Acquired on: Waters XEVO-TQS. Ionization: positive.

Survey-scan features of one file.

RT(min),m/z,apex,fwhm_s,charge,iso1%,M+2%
17.12,337.959,7.5e6,70,-,-,-
17.12,336.807,7.1e6,240,-,-,-
17.12,338.407,6.4e6,47,-,-,-
17.17,338.343,5.9e6,70,-,-,-
17.86,346.024,7.9e6,465,-,-,-
18.07,132.119,9.3e6,285,-,-,-
18.28,136.855,1.2e7,190,-,-,-
18.28,124.886,8.2e6,323,-,-,-
18.33,125.014,9.6e6,414,-,-,-
18.39,136.599,8.0e6,187,-,-,-
18.44,136.087,1.3e8,171,-,-,-
18.44,135.831,1.2e8,171,-,-,-
18.44,136.343,4.3e7,171,-,-,-
18.44,131.991,9.9e6,244,-,-,-
18.55,136.727,1.1e7,187,-,-,-
18.55,137.303,7.5e6,168,-,-,-
18.55,201.884,6.2e6,66,-,-,-
18.60,137.175,1.3e7,168,-,-,-
18.60,136.663,1.2e7,142,-,-,-
18.60,131.799,9.5e6,190,-,-,-
18.65,135.895,1.2e8,174,-,-,-
18.65,136.919,1.2e7,177,-,-,-
18.65,137.239,1.1e7,199,-,-,-
18.65,125.206,8.9e6,282,-,-,-
18.65,131.735,8.4e6,259,-,-,-
18.65,124.822,7.8e6,326,-,-,-
18.65,124.758,7.6e6,266,-,-,-
18.65,345.640,7.6e6,313,-,-,-
18.65,305.060,6.4e6,193,-,-,-
18.70,136.023,1.3e8,174,-,-,-
18.70,135.959,1.2e8,171,-,-,-
18.70,136.151,1.2e8,177,-,-,-
18.70,135.703,1.1e8,174,-,-,-
18.70,136.279,8.3e7,158,-,-,-
18.70,135.575,7.3e7,174,-,-,-
18.76,135.639,9.3e7,171,-,-,-
18.76,135.511,4.8e7,149,-,-,-
18.76,364.073,6.1e6,231,-,-,-
18.81,132.311,7.6e6,136,-,-,-
18.91,135.767,1.2e8,174,-,-,-
18.91,136.215,1.1e8,171,-,-,-
18.91,136.407,1.8e7,161,-,-,-
18.91,136.791,1.2e7,171,-,-,-
18.91,132.183,9.5e6,250,-,-,-
18.91,132.247,8.3e6,269,-,-,-
18.91,345.704,7.7e6,339,-,-,-
18.97,132.055,1.1e7,263,-,-,-
18.97,131.927,1.0e7,234,-,-,-
18.97,274.786,8.7e6,244,-,-,-
18.97,279.074,8.6e6,367,-,-,-
18.97,279.202,6.9e6,278,-,-,-
19.02,149.976,1.1e7,316,-,-,-
19.02,135.447,1.0e7,149,-,-,-
19.07,137.047,1.3e7,180,-,-,-
19.07,137.111,1.3e7,180,-,-,-
19.07,346.216,7.2e6,383,-,-,-
19.13,136.983,1.4e7,146,-,-,-
19.18,131.671,7.2e6,240,-,-,-
19.18,131.607,5.9e6,165,-,-,-
19.28,150.168,1.2e7,269,-,-,-
19.28,131.863,9.5e6,228,-,-,-
19.28,346.152,7.7e6,294,-,-,-
19.28,149.592,7.0e6,259,-,-,-
19.28,338.279,6.1e6,79,-,-,-
19.28,338.151,5.8e6,35,-,-,-
19.34,150.040,1.1e7,348,-,-,-
19.34,242.911,7.9e6,282,-,-,-
19.34,278.690,7.7e6,310,-,-,-
19.34,274.978,7.6e6,301,-,-,-
19.34,124.630,6.7e6,234,-,-,-
19.39,150.104,1.0e7,291,-,-,-
19.39,247.008,6.2e6,199,-,-,-
19.49,275.106,6.5e6,342,-,-,-
19.55,149.912,1.0e7,332,-,-,-
19.55,124.694,7.1e6,307,-,-,-
19.60,226.078,1.5e7,269,-,-,-
19.60,149.784,1.1e7,354,-,-,-
19.60,125.078,9.2e6,358,-,-,-
19.60,274.722,6.5e6,329,-,-,-
19.65,242.847,8.2e6,282,-,-,-
19.71,275.170,7.3e6,285,-,-,-
19.71,345.576,5.8e6,272,-,-,-
19.76,345.832,9.7e6,405,-,-,-
19.76,274.850,8.2e6,291,-,-,-
19.81,149.720,9.8e6,291,-,-,-
19.81,150.296,7.0e6,212,-,-,-
19.81,243.231,6.5e6,263,-,-,-
19.81,209.949,6.2e6,149,-,-,-
19.86,149.848,1.0e7,316,-,-,-
19.92,278.818,7.8e6,313,-,-,-
19.92,274.914,7.5e6,272,-,-,-
19.92,279.138,7.5e6,291,-,-,-
19.92,274.658,6.6e6,272,-,-,-
19.92,275.234,6.4e6,263,-,-,-
19.97,150.232,9.4e6,297,-,-,-
20.02,278.946,8.8e6,377,-,-,-
20.02,149.656,8.6e6,272,-,-,-
20.02,145.752,5.9e6,165,-,-,-
20.07,225.566,1.0e7,253,-,-,-
20.07,242.975,7.3e6,364,-,-,-
20.13,166.105,8.1e6,402,-,-,-
20.13,155.224,6.9e6,177,-,-,-
20.13,124.374,6.4e6,187,-,-,-
20.18,124.950,9.1e6,335,-,-,-
20.18,243.039,8.6e6,269,-,-,-
20.18,279.266,7.8e6,70,-,-,-
20.23,90.259,5.8e6,22,-,-,-
20.29,125.270,6.2e6,310,-,-,-
20.34,312.357,9.9e6,329,-,-,-
20.34,243.167,8.7e6,275,-,-,-
20.34,345.960,8.6e6,421,-,-,-
20.39,124.310,1.2e7,424,-,-,-
20.39,345.896,9.1e6,465,-,-,-
20.39,278.754,8.0e6,364,-,-,-
20.39,243.295,7.2e6,158,-,-,-
20.39,338.087,6.2e6,32,-,-,-
20.39,246.752,5.8e6,28,-,-,-
20.44,226.014,1.8e7,297,-,-,-
20.44,275.042,6.8e6,275,-,-,-
20.50,242.655,7.0e6,221,-,-,-
20.50,312.869,6.8e6,82,-,-,-
20.55,166.809,6.5e6,25,-,-,-
20.60,226.334,8.4e6,294,-,-,-
20.65,125.142,9.7e6,395,-,-,-
20.65,243.103,8.6e6,310,-,-,-
20.65,122.326,6.2e6,47,-,-,-
20.81,122.262,8.5e6,275,-,-,-
20.81,168.025,6.0e6,28,-,-,-
20.87,242.719,7.5e6,313,-,-,-
21.02,146.008,7.0e6,244,-,-,-
21.08,242.783,7.7e6,307,-,-,-
21.08,154.648,7.4e6,240,-,-,-
21.08,145.688,6.0e6,101,-,-,-
21.08,313.061,5.8e6,108,-,-,-
21.13,346.088,8.1e6,433,-,-,-
21.18,144.152,5.8e6,19,-,-,-
21.29,145.304,7.6e6,35,-,-,-
21.34,346.280,6.5e6,41,-,-,-
21.34,304.164,6.4e6,35,-,-,-
21.34,166.233,6.3e6,171,-,-,-
21.34,185.243,6.1e6,32,-,-,-
21.39,278.626,6.8e6,282,-,-,-
21.45,146.136,8.4e6,294,-,-,-
21.45,311.525,7.4e6,351,-,-,-
21.45,145.816,7.3e6,269,-,-,-
21.50,147.224,6.7e6,136,-,-,-
21.50,145.880,6.6e6,158,-,-,-
21.55,252.896,5.8e6,41,-,-,-
21.60,121.814,1.0e7,364,-,-,-
21.76,154.968,9.3e6,275,-,-,-
21.81,278.882,8.2e6,326,-,-,-
21.81,121.622,7.0e6,259,-,-,-
21.81,125.206,6.2e6,73,-,-,-
21.81,246.944,6.1e6,108,-,-,-
21.81,203.548,5.8e6,25,-,-,-
21.87,146.072,8.4e6,259,-,-,-
21.87,155.160,7.1e6,275,-,-,-
21.87,310.245,6.2e6,35,-,-,-
21.87,247.072,5.9e6,44,-,-,-
21.92,165.721,8.2e6,376,-,-,-
21.92,279.010,8.1e6,395,-,-,-
21.92,145.880,7.4e6,54,-,-,-
21.92,163.993,5.8e6,22,-,-,-
21.97,101.588,1.0e7,183,-,-,-
21.97,346.152,6.3e6,35,-,-,-
21.97,175.258,5.9e6,44,-,-,-
22.03,80.978,9.5e6,19,-,-,-
22.03,158.937,7.5e6,19,-,-,-
22.03,158.361,6.8e6,63,-,-,-
22.03,278.818,5.9e6,44,-,-,-
22.08,81.299,2.6e7,228,-,-,-
22.08,368.746,7.2e6,16,-,-,-
22.08,142.551,6.6e6,28,-,-,-
22.13,121.942,1.3e7,269,-,-,-
22.13,121.878,1.0e7,329,-,-,-
22.13,159.449,7.2e6,28,-,-,-
22.13,123.542,6.7e6,326,-,-,-
22.13,274.722,6.6e6,28,-,-,-
22.13,124.758,6.5e6,38,-,-,-
22.18,143.832,7.0e6,44,-,-,-
22.18,141.207,6.9e6,70,-,-,-
22.18,139.351,6.8e6,41,-,-,-
22.18,247.008,5.9e6,22,-,-,-
22.24,81.683,2.8e7,202,-,-,-
22.24,101.972,1.6e7,190,-,-,-
22.24,121.750,9.1e6,291,-,-,-
22.24,187.099,8.2e6,54,-,-,-
22.29,81.619,2.7e7,187,-,-,-
22.29,102.292,1.1e7,193,-,-,-
22.29,155.096,8.4e6,288,-,-,-
22.29,144.216,6.8e6,60,-,-,-
22.29,211.741,6.7e6,25,-,-,-
22.34,101.716,1.4e7,187,-,-,-
22.34,81.811,1.2e7,190,-,-,-
22.34,246.880,6.7e6,66,-,-,-
22.34,163.737,6.5e6,51,-,-,-
22.39,81.171,3.0e7,187,-,-,-
22.39,90.195,1.1e7,199,-,-,-
22.39,90.259,1.0e7,228,-,-,-
22.39,155.032,8.3e6,285,-,-,-
22.39,165.785,8.1e6,288,-,-,-
22.39,212.125,6.1e6,28,-,-,-
22.45,163.929,6.9e6,44,-,-,-
22.45,279.138,6.7e6,28,-,-,-
22.45,163.993,6.5e6,47,-,-,-
22.45,217.245,6.1e6,38,-,-,-
22.50,81.555,3.3e7,193,-,-,-
22.50,81.747,2.6e7,174,-,-,-
22.50,90.771,1.0e7,168,-,-,-
22.50,216.733,7.5e6,187,-,-,-
22.55,90.579,1.4e7,202,-,-,-
22.55,202.332,6.7e6,51,-,-,-
22.55,333.031,6.2e6,19,-,-,-
22.55,198.364,6.2e6,32,-,-,-
22.55,211.933,6.2e6,57,-,-,-
22.55,186.907,6.1e6,60,-,-,-
22.61,203.228,6.6e6,22,-,-,-
22.61,184.539,5.8e6,22,-,-,-
22.66,81.491,2.7e7,206,-,-,-
22.66,102.164,1.5e7,202,-,-,-
22.66,90.387,1.3e7,177,-,-,-
22.66,90.707,1.2e7,221,-,-,-
22.66,90.323,1.2e7,193,-,-,-
22.66,90.451,1.2e7,215,-,-,-
22.66,146.200,6.7e6,221,-,-,-
22.71,81.234,3.1e7,171,-,-,-
22.71,81.363,3.1e7,183,-,-,-
22.71,81.427,2.8e7,202,-,-,-
22.71,81.106,2.4e7,190,-,-,-
22.71,81.042,1.8e7,199,-,-,-
22.71,90.131,1.0e7,212,-,-,-
22.71,217.181,7.0e6,19,-,-,-
22.71,345.704,6.6e6,35,-,-,-
22.76,246.816,7.0e6,54,-,-,-
22.76,344.744,6.7e6,25,-,-,-
22.76,252.768,6.3e6,25,-,-,-
22.82,101.780,1.5e7,183,-,-,-
22.82,306.469,9.3e6,32,-,-,-
22.82,80.978,8.9e6,47,-,-,-
22.82,182.299,6.3e6,38,-,-,-
22.82,202.524,5.9e6,28,-,-,-
22.87,144.216,7.1e6,98,-,-,-
22.92,123.542,8.3e6,108,-,-,-
22.92,332.903,6.6e6,38,-,-,-
22.92,143.703,6.5e6,32,-,-,-
22.92,333.159,6.2e6,41,-,-,-
22.97,90.643,1.2e7,228,-,-,-
22.97,121.686,9.3e6,310,-,-,-
22.97,121.622,7.9e6,60,-,-,-
22.97,202.588,7.7e6,38,-,-,-
22.97,154.584,6.7e6,38,-,-,-
23.03,102.100,1.6e7,206,-,-,-
23.03,101.908,1.5e7,190,-,-,-
23.03,143.191,8.1e6,168,-,-,-
23.03,154.712,7.9e6,351,-,-,-
23.03,204.188,7.1e6,73,-,-,-
23.03,146.456,6.4e6,47,-,-,-
23.08,154.776,7.2e6,111,-,-,-
23.08,145.880,7.1e6,44,-,-,-
23.08,174.490,6.9e6,22,-,-,-
23.08,154.648,6.8e6,51,-,-,-
23.13,144.408,9.8e6,212,-,-,-
23.13,368.617,7.7e6,44,-,-,-
23.13,124.950,7.3e6,19,-,-,-
23.13,166.169,7.2e6,358,-,-,-
23.13,211.869,6.5e6,60,-,-,-
23.13,59.025,6.1e6,22,-,-,-
23.19,217.117,8.0e6,256,-,-,-
23.19,163.865,6.9e6,111,-,-,-
23.19,143.639,6.8e6,44,-,-,-
23.19,124.886,6.8e6,38,-,-,-
23.19,158.745,6.6e6,89,-,-,-
23.19,368.554,6.3e6,51,-,-,-
23.19,187.035,5.8e6,16,-,-,-
23.24,101.652,1.0e7,212,-,-,-
23.24,368.810,8.1e6,89,-,-,-
23.24,160.217,6.4e6,35,-,-,-
23.24,167.961,5.9e6,41,-,-,-
23.29,90.067,8.7e6,183,-,-,-
23.29,91.155,7.0e6,51,-,-,-
23.29,344.808,6.3e6,60,-,-,-
23.34,247.008,7.1e6,16,-,-,-
23.40,216.669,7.4e6,127,-,-,-
23.40,174.554,7.2e6,130,-,-,-
23.45,163.929,7.5e6,54,-,-,-
23.45,229.022,6.3e6,70,-,-,-
23.45,310.949,5.8e6,47,-,-,-
23.50,212.061,6.4e6,44,-,-,-
23.50,163.993,6.0e6,28,-,-,-
23.50,327.846,5.9e6,41,-,-,-
23.50,165.657,5.8e6,47,-,-,-
23.55,149.976,7.3e6,28,-,-,-
23.55,217.181,6.3e6,76,-,-,-
23.61,307.301,5.9e6,28,-,-,-
23.66,154.904,8.3e6,414,-,-,-
23.66,158.617,7.4e6,108,-,-,-
23.66,369.002,6.1e6,28,-,-,-
23.71,163.865,6.9e6,54,-,-,-
23.71,165.593,6.3e6,54,-,-,-
23.77,154.712,6.7e6,41,-,-,-
23.77,166.105,6.6e6,32,-,-,-
23.77,150.040,5.8e6,19,-,-,-
23.82,368.682,6.5e6,41,-,-,-
23.87,201.372,7.9e6,51,-,-,-
23.87,309.413,6.4e6,32,-,-,-
23.92,304.932,6.7e6,32,-,-,-
23.98,211.933,6.1e6,63,-,-,-
24.03,176.794,6.2e6,35,-,-,-
24.08,368.617,7.1e6,79,-,-,-
24.08,326.822,5.9e6,54,-,-,-
24.19,327.718,5.9e6,25,-,-,-
24.24,174.490,6.9e6,38,-,-,-
24.29,204.188,6.7e6,41,-,-,-
24.50,333.159,5.9e6,60,-,-,-
24.56,311.525,6.2e6,13,-,-,-
24.61,216.669,6.5e6,38,-,-,-
24.61,161.753,5.8e6,25,-,-,-
